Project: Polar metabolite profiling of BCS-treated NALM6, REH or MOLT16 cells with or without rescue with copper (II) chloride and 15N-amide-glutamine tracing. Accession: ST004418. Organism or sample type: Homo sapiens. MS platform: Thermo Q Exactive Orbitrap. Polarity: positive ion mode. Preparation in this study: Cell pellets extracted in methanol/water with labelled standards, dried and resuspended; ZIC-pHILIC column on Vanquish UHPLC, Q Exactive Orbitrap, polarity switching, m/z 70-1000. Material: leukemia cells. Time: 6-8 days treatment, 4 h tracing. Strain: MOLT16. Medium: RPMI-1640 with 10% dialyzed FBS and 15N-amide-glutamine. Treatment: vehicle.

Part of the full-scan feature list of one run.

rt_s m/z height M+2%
1150 674.833 1.3e6 -
1150 623.826 1.3e6 -
1150 358.917 1.3e6 -
1150 634.817 1.2e6 -
1151 592.802 5.5e6 -
1151 128.949 3.8e6 -
1151 782.770 2.8e6 -
1151 420.866 2.7e6 -
1151 381.876 2.0e6 -
1151 844.769 1.7e6 -
1151 742.755 1.5e6 -
1151 128.961 1.2e6 -
1153 208.939 8.5e6 -
1153 804.755 2.0e6 -
1153 274.894 1.0e6 -
1154 252.928 4.6e6 -
1154 276.913 2.0e6 -
1169 128.949 1.4e6 -
1172 149.024 1.3e6 -
1173 146.165 2.2e6 -
1187 290.883 2.1e6 6
1187 356.855 1.1e6 6
1188 160.902 4.9e6 -
1188 250.891 2.5e6 7
1190 144.928 1.1e7 7
1191 306.857 1.3e6 14
1196 266.865 1.6e6 14
1199 78.956 1.6e6 -
1199 162.900 1.3e6 -
